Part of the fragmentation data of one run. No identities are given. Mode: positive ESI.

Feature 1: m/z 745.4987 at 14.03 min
133.0993: 0.04;
169.0328: 0.04;
173.9906: 0.03;
184.8672: 0.03;
191.0008: 0.03;
225.0411: 0.03;
226.0433: 0.05;
266.9982: 0.03;
281.0539: 0.03;
284.9933: 0.03;
355.0674: 0.04;
357.7987: 0.03;
371.0066: 0.03;
396.9335: 0.03;
425.9918: 0.04;
447.0268: 0.04;
447.2899: 0.03;
448.1143: 0.04;
471.0810: 0.03;
540.1251: 0.03;
560.3421: 0.07;
598.2236: 0.04;
730.3943: 0.04;
730.5892: 0.03;
742.2199: 0.05;
743.4268: 0.03;
743.5580: 0.03;
745.5025: 1.00

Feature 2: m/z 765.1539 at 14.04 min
82.9440: 0.04;
169.0462: 0.05;
223.0599: 0.06;
224.0668: 0.05;
225.0444: 0.16;
225.0692: 0.06;
226.0439: 0.08;
285.0077: 0.05;
297.0850: 0.10;
299.0612: 0.21;
299.1010: 0.04;
301.0569: 0.10;
342.9997: 0.04;
355.0723: 0.12;
359.0201: 0.04;
371.0982: 0.18;
372.0994: 0.09;
374.0866: 0.08;
429.1026: 0.05;
431.0967: 0.05;
439.0852: 0.05;
745.4855: 0.05;
761.2152: 0.07;
761.4499: 0.04;
762.2025: 0.07;
763.2223: 0.05;
763.6227: 0.05;
765.1555: 1.00

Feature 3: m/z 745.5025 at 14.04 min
147.0677: 0.04;
151.0126: 0.04;
171.1077: 0.04;
172.0141: 0.05;
181.0844: 0.04;
189.0472: 0.03;
190.9008: 0.05;
201.9868: 0.05;
226.0515: 0.04;
227.0396: 0.04;
247.9770: 0.03;
267.0768: 0.04;
268.9883: 0.04;
299.0621: 0.09;
315.1666: 0.04;
356.0503: 0.05;
373.0932: 0.03;
377.2031: 0.04;
397.1844: 0.04;
430.0879: 0.05;
451.0304: 0.05;
512.8967: 0.05;
607.5197: 0.03;
618.1578: 0.03;
642.5967: 0.03;
650.5538: 0.03;
688.8776: 0.04;
745.4997: 1.00

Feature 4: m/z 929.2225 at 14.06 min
223.0640: 0.05;
225.0435: 0.08;
281.0525: 0.03;
282.0522: 0.04;
284.0313: 0.03;
285.0130: 0.10;
297.0816: 0.03;
299.0624: 0.11;
300.0621: 0.05;
301.0561: 0.04;
355.0704: 0.16;
356.0682: 0.07;
357.0650: 0.04;
359.0297: 0.08;
361.0231: 0.03;
371.1000: 0.21;
372.1001: 0.13;
373.0995: 0.15;
374.0933: 0.04;
429.0881: 0.06;
430.0894: 0.05;
431.0898: 0.04;
445.1187: 0.06;
446.1203: 0.08;
447.1162: 0.08;
503.1115: 0.03;
504.1089: 0.03;
929.2219: 1.00

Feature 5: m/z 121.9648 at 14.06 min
121.9411: 0.04;
121.9650: 1.00;
122.0697: 0.03

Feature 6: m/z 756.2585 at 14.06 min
167.0579: 0.09;
191.1375: 0.08;
207.0329: 0.08;
208.0254: 0.06;
225.0426: 1.00;
225.1454: 0.06;
226.0524: 0.14;
227.0376: 0.14;
228.0215: 0.09;
243.0544: 0.08;
277.1065: 0.19;
282.0509: 0.06;
283.0265: 0.12;
297.0890: 0.10;
299.0580: 0.23;
300.0544: 0.06;
301.0621: 0.07;
355.0742: 0.24;
357.0488: 0.06;
359.0280: 0.07;
371.0953: 0.12;
429.0880: 0.11;
430.0773: 0.08;
431.0807: 0.13;
446.1163: 0.11;
446.1432: 0.08;
711.3713: 0.08;
753.4673: 0.08

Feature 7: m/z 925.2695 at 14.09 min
149.0440: 0.20;
167.0531: 0.13;
207.0329: 0.14;
223.0639: 0.29;
225.0411: 0.42;
239.1017: 0.14;
266.9976: 0.17;
268.9760: 0.24;
281.0497: 0.15;
285.0065: 0.60;
299.0611: 0.98;
300.0635: 0.22;
341.0158: 0.14;
355.0676: 1.00;
356.0666: 0.34;
357.0643: 0.12;
359.0269: 0.87;
360.0259: 0.16;
361.0203: 0.14;
371.0999: 0.66;
372.1015: 0.31;
373.0912: 0.21;
429.0905: 0.42;
430.0883: 0.15;
445.1155: 0.73;
446.1170: 0.18;
922.0076: 0.66;
923.0106: 0.14

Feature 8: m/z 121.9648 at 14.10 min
121.0738: 0.03;
121.9650: 1.00;
122.0933: 0.07

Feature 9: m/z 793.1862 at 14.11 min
225.0391: 0.02;
226.0497: 0.02;
239.0929: 0.02;
285.0155: 0.02;
299.0603: 0.10;
300.0631: 0.04;
301.0551: 0.06;
341.0230: 0.02;
344.9828: 0.02;
346.9746: 0.03;
356.0642: 0.03;
359.0280: 0.04;
380.0548: 0.02;
416.0258: 0.03;
417.0378: 0.03;
430.0852: 0.02;
431.0864: 0.07;
432.0836: 0.02;
503.1047: 0.04;
504.1112: 0.08;
505.0987: 0.03;
506.1179: 0.03;
726.1624: 0.02;
739.8823: 0.02;
745.5138: 0.03;
791.1121: 0.02;
791.5300: 0.02;
793.1865: 1.00

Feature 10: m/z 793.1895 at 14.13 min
91.0595: 0.03;
166.9962: 0.02;
221.0843: 0.02;
225.0397: 0.02;
241.0955: 0.02;
281.0439: 0.02;
283.0663: 0.02;
289.0424: 0.02;
299.0613: 0.10;
300.0611: 0.11;
301.0519: 0.03;
301.0812: 0.04;
355.0666: 0.09;
373.0875: 0.02;
416.0542: 0.02;
429.1100: 0.02;
430.0914: 0.02;
431.0830: 0.03;
456.9589: 0.02;
460.7600: 0.02;
503.1089: 0.05;
504.1119: 0.03;
505.1100: 0.10;
507.0997: 0.02;
734.9666: 0.02;
766.1530: 0.02;
783.2183: 0.02;
793.1891: 1.00

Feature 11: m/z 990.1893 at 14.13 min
75.0474: 0.08;
98.0689: 0.08;
149.0430: 0.06;
190.9966: 0.08;
210.0282: 0.08;
239.1012: 0.05;
275.9119: 0.06;
286.0083: 0.06;
317.8781: 0.07;
337.1104: 0.06;
338.9117: 0.06;
411.1292: 0.05;
447.7167: 0.06;
509.0817: 0.06;
669.1340: 0.06;
671.7047: 0.07;
720.4883: 0.07;
730.7935: 0.07;
819.5099: 0.07;
924.2345: 0.07;
929.2264: 0.12;
930.2205: 0.08;
932.2247: 0.06;
987.2263: 0.08;
987.3586: 0.06;
988.1626: 0.06;
988.2872: 0.12;
990.1965: 1.00

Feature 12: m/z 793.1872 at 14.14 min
88.9808: 0.05;
147.0638: 0.04;
150.0493: 0.09;
153.0400: 0.04;
225.0416: 0.05;
241.0952: 0.04;
285.0092: 0.05;
299.0587: 0.08;
300.0557: 0.05;
301.0652: 0.07;
325.0089: 0.05;
355.0726: 0.06;
356.0621: 0.04;
364.1927: 0.07;
394.2017: 0.05;
408.9343: 0.04;
431.0807: 0.13;
454.0050: 0.04;
462.9980: 0.04;
504.1071: 0.09;
505.1037: 0.13;
506.1039: 0.04;
533.9730: 0.04;
653.9458: 0.04;
738.8020: 0.04;
757.5044: 0.05;
765.1307: 0.05;
793.1843: 1.00

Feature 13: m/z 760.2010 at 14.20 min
150.0442: 0.11;
167.0532: 0.11;
197.9786: 0.12;
217.9453: 0.18;
221.0855: 0.13;
223.0594: 0.11;
225.0445: 0.11;
225.0671: 0.11;
226.0501: 0.11;
227.0213: 0.15;
227.0584: 0.25;
229.0488: 0.12;
262.0474: 0.13;
266.9919: 0.11;
283.0366: 0.11;
285.0104: 0.26;
351.2798: 0.12;
355.0698: 0.24;
356.0636: 0.11;
361.0244: 0.14;
559.5035: 0.13;
603.0253: 0.11;
619.4675: 0.11;
739.2381: 0.15;
740.2271: 0.18;
758.2456: 0.11;
758.5551: 0.11;
760.2065: 1.00

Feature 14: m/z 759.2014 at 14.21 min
224.0583: 0.09;
225.0443: 0.04;
226.0560: 0.04;
227.0501: 0.05;
283.0334: 0.09;
285.0068: 0.06;
293.9251: 0.04;
295.8935: 0.05;
301.2147: 0.04;
360.0229: 0.05;
374.0740: 0.04;
429.0995: 0.08;
430.0956: 0.06;
447.1110: 0.04;
529.4255: 0.04;
559.5057: 0.05;
562.8300: 0.04;
633.5158: 0.04;
723.1865: 0.04;
738.2156: 0.06;
739.2059: 0.07;
740.2144: 0.07;
755.2502: 0.09;
756.2289: 0.16;
756.4675: 0.04;
757.1713: 0.04;
757.2487: 0.10;
759.1984: 1.00

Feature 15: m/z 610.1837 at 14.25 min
91.0537: 0.14;
149.0470: 0.30;
167.0542: 0.58;
221.0527: 0.12;
239.0953: 0.56;
240.0912: 0.16;
248.9843: 0.13;
268.0027: 0.20;
268.9779: 0.16;
270.9837: 0.13;
281.0516: 0.27;
284.8808: 0.14;
285.0074: 0.80;
286.0104: 0.19;
299.0644: 0.72;
300.0431: 0.14;
300.0635: 0.14;
301.0744: 0.16;
344.9781: 0.19;
355.0664: 1.00;
356.0682: 0.85;
357.0679: 0.13;
384.9513: 0.11;
400.9849: 0.22;
419.0110: 0.24;
419.9960: 0.16;
490.0432: 0.13;
610.1894: 0.62

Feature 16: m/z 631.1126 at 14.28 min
151.1028: 0.07;
190.0180: 0.04;
209.0409: 0.03;
213.9808: 0.04;
283.0387: 0.05;
299.0563: 0.04;
300.9460: 0.03;
304.9749: 0.03;
350.7995: 0.05;
355.0648: 0.04;
358.8850: 0.03;
363.3101: 0.06;
376.8961: 0.03;
414.0157: 0.05;
416.0204: 0.04;
417.0377: 0.05;
419.0677: 0.09;
452.9768: 0.04;
453.8966: 0.05;
537.8614: 0.04;
559.4238: 0.06;
559.5176: 0.08;
560.5195: 0.12;
577.1355: 0.06;
600.2429: 0.04;
610.1792: 0.03;
613.1899: 0.04;
631.1162: 1.00

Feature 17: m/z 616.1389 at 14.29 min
149.0428: 0.17;
167.0531: 0.16;
239.0976: 0.23;
240.0935: 0.29;
241.0909: 0.32;
242.0883: 0.21;
268.9990: 0.17;
269.9981: 0.19;
285.0041: 0.25;
286.0104: 0.16;
287.0047: 0.56;
288.0082: 0.23;
299.0607: 0.20;
300.0591: 0.32;
301.0590: 0.34;
302.0567: 0.14;
355.0683: 0.29;
356.0695: 0.42;
357.0679: 0.82;
358.0681: 0.68;
359.0678: 0.24;
375.0802: 0.15;
404.9665: 0.21;
420.9932: 0.19;
580.1298: 0.17;
613.1834: 1.00;
614.1760: 0.55;
616.1375: 0.68

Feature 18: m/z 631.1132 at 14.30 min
80.9513: 0.04;
215.9903: 0.02;
217.9526: 0.03;
240.0836: 0.03;
264.9636: 0.02;
267.0004: 0.03;
284.8087: 0.02;
285.0133: 0.03;
290.9653: 0.03;
299.0516: 0.02;
310.8574: 0.03;
355.0682: 0.04;
356.0687: 0.09;
371.1532: 0.02;
413.8509: 0.02;
417.0179: 0.02;
468.8587: 0.03;
477.9803: 0.04;
560.5563: 0.03;
568.0170: 0.02;
613.0226: 0.02;
628.7180: 0.03;
629.3773: 0.04;
631.1129: 1.00

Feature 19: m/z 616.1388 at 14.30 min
147.0641: 0.08;
150.0437: 0.06;
167.0567: 0.17;
169.0488: 0.06;
239.0940: 0.23;
240.0957: 0.15;
241.0912: 0.14;
268.9914: 0.07;
270.9739: 0.07;
283.0456: 0.08;
285.0079: 0.12;
286.0091: 0.11;
287.0074: 0.21;
288.0101: 0.14;
299.0597: 0.07;
300.0616: 0.14;
301.0568: 0.20;
302.0616: 0.12;
355.0705: 0.17;
356.0696: 0.28;
357.0677: 0.42;
358.0653: 0.42;
359.0646: 0.20;
421.9908: 0.16;
580.1257: 0.09;
613.1813: 0.50;
614.1819: 0.30;
616.1396: 1.00

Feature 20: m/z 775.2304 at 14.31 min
87.9770: 0.04;
196.0744: 0.04;
207.0289: 0.04;
209.0062: 0.04;
223.0692: 0.04;
225.0448: 0.11;
243.0881: 0.03;
281.0486: 0.04;
291.1302: 0.05;
293.1357: 0.04;
315.1095: 0.03;
317.8724: 0.06;
356.0762: 0.03;
358.0351: 0.03;
417.9738: 0.04;
437.2122: 0.04;
474.9709: 0.04;
490.9918: 0.04;
607.0718: 0.03;
619.1281: 0.04;
622.7263: 0.03;
694.9931: 0.03;
771.3059: 0.04;
772.1628: 0.03;
772.4888: 0.04;
773.2678: 0.03;
773.4886: 0.04;
775.2298: 1.00

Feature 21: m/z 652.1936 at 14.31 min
149.0416: 0.08;
167.0546: 0.05;
221.0872: 0.05;
223.0779: 0.05;
225.0472: 0.06;
239.0964: 0.23;
240.0949: 0.15;
241.0910: 0.07;
250.9628: 0.07;
266.9979: 0.09;
268.9786: 0.11;
269.9842: 0.07;
281.0481: 0.10;
285.0081: 0.47;
286.0074: 0.07;
287.0128: 0.06;
299.0635: 0.33;
300.0617: 0.09;
344.9758: 0.12;
355.0674: 1.00;
356.0716: 0.22;
357.0661: 0.17;
400.9772: 0.10;
402.9668: 0.06;
418.9903: 0.20;
419.9890: 0.07;
420.9947: 0.05;
578.1195: 0.06

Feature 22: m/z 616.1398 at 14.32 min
149.0454: 0.10;
226.0432: 0.07;
239.0963: 0.17;
240.0976: 0.14;
241.0930: 0.14;
268.9930: 0.09;
283.0482: 0.09;
285.0103: 0.19;
286.0128: 0.07;
287.0111: 0.10;
288.0037: 0.08;
299.0633: 0.12;
300.0604: 0.14;
301.0598: 0.18;
302.0603: 0.17;
345.9778: 0.08;
355.0669: 0.15;
356.0707: 0.29;
357.0677: 0.49;
358.0697: 0.32;
359.0646: 0.20;
402.9780: 0.07;
403.9794: 0.09;
420.9931: 0.08;
421.9901: 0.07;
613.1837: 0.47;
614.1770: 0.17;
616.1393: 1.00

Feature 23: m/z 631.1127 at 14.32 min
123.0375: 0.02;
281.1316: 0.02;
295.9221: 0.02;
297.1342: 0.02;
302.9642: 0.02;
306.0063: 0.02;
327.0143: 0.01;
355.0783: 0.02;
368.9493: 0.02;
373.9294: 0.03;
386.9142: 0.01;
419.0246: 0.02;
421.2346: 0.01;
437.2032: 0.03;
534.3284: 0.01;
538.3467: 0.01;
559.4701: 0.01;
559.5124: 0.05;
560.4926: 0.01;
628.3234: 0.01;
628.4496: 0.01;
631.1134: 1.00

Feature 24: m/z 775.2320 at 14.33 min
152.9646: 0.05;
177.0954: 0.04;
196.9822: 0.05;
237.9838: 0.04;
279.9589: 0.05;
282.2545: 0.03;
294.1096: 0.05;
299.0651: 0.03;
317.8764: 0.08;
372.1027: 0.04;
374.0916: 0.04;
458.1752: 0.05;
467.3696: 0.05;
487.2446: 0.04;
514.7494: 0.04;
519.9376: 0.03;
526.9144: 0.04;
531.7250: 0.03;
541.9619: 0.04;
606.7915: 0.04;
608.9219: 0.04;
634.9213: 0.04;
663.3566: 0.04;
764.5325: 0.03;
772.2830: 0.11;
772.5823: 0.06;
773.3552: 0.04;
775.2304: 1.00

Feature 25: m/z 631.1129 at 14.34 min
172.9804: 0.03;
174.9871: 0.04;
207.0308: 0.02;
260.9513: 0.03;
261.0890: 0.02;
289.1584: 0.01;
295.8725: 0.03;
296.7868: 0.03;
300.9484: 0.02;
306.9974: 0.03;
317.8732: 0.04;
356.0688: 0.02;
359.0744: 0.04;
429.0258: 0.04;
470.9565: 0.02;
502.9606: 0.04;
548.8972: 0.02;
596.1260: 0.02;
610.5860: 0.02;
625.6713: 0.02;
629.2776: 0.02;
631.1108: 1.00

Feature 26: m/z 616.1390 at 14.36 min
149.0434: 0.10;
167.0557: 0.10;
169.0528: 0.08;
239.0939: 0.18;
240.0948: 0.16;
241.0902: 0.18;
268.0015: 0.07;
268.9936: 0.06;
285.0121: 0.10;
286.0080: 0.09;
287.0066: 0.19;
288.0037: 0.07;
299.0638: 0.10;
300.0629: 0.14;
301.0578: 0.15;
302.0592: 0.09;
346.9731: 0.06;
355.0691: 0.22;
356.0704: 0.46;
357.0665: 0.78;
358.0681: 0.55;
359.0667: 0.18;
375.0741: 0.07;
492.0539: 0.10;
580.1250: 0.13;
613.1840: 1.00;
614.1788: 0.50;
616.1420: 0.74

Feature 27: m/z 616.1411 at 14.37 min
167.0550: 0.10;
239.0939: 0.23;
240.0936: 0.17;
241.0915: 0.15;
242.0936: 0.07;
269.0007: 0.07;
285.0114: 0.14;
286.0107: 0.11;
287.0060: 0.12;
299.0651: 0.12;
300.0612: 0.23;
301.0580: 0.21;
302.0574: 0.13;
355.0680: 0.31;
356.0706: 0.39;
357.0675: 0.67;
358.0688: 0.55;
359.0690: 0.22;
373.0994: 0.07;
418.0360: 0.11;
421.9905: 0.07;
580.1324: 0.13;
610.1815: 0.09;
611.1823: 0.19;
612.1834: 0.27;
613.1838: 1.00;
614.1821: 0.61;
616.1375: 0.46

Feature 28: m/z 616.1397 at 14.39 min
168.0613: 0.10;
239.0939: 0.28;
240.0978: 0.11;
241.0925: 0.29;
242.0994: 0.13;
268.9943: 0.17;
285.0049: 0.11;
286.0085: 0.09;
287.0067: 0.31;
288.0012: 0.13;
299.0555: 0.21;
300.0608: 0.21;
301.0599: 0.26;
302.0594: 0.12;
346.9761: 0.13;
355.0671: 0.32;
356.0685: 0.59;
357.0663: 0.98;
358.0670: 0.61;
359.0642: 0.24;
421.9877: 0.13;
580.1249: 0.17;
581.1157: 0.14;
596.1484: 0.10;
612.1800: 0.25;
613.1807: 1.00;
614.1814: 0.75;
616.1415: 0.75

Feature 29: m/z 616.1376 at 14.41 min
167.0503: 0.09;
240.0987: 0.11;
241.0898: 0.09;
283.0552: 0.11;
285.0177: 0.11;
287.0081: 0.17;
299.0514: 0.11;
300.0634: 0.14;
301.0569: 0.23;
302.0566: 0.11;
355.0667: 0.25;
356.0706: 0.26;
357.0664: 0.46;
358.0657: 0.62;
359.0623: 0.28;
373.0959: 0.12;
375.0800: 0.09;
376.0726: 0.13;
417.0333: 0.11;
420.9913: 0.15;
492.0496: 0.14;
580.1224: 0.21;
610.1810: 0.35;
611.1854: 0.44;
612.1836: 0.42;
613.1803: 1.00;
614.1741: 0.72;
616.1309: 0.44

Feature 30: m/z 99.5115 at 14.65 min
79.9906: 0.05;
88.0022: 0.07;
88.9900: 0.06;
97.0080: 1.00;
98.0066: 0.51

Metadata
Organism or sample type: Citrus sinensis
Acquired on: maXis 4G
Sample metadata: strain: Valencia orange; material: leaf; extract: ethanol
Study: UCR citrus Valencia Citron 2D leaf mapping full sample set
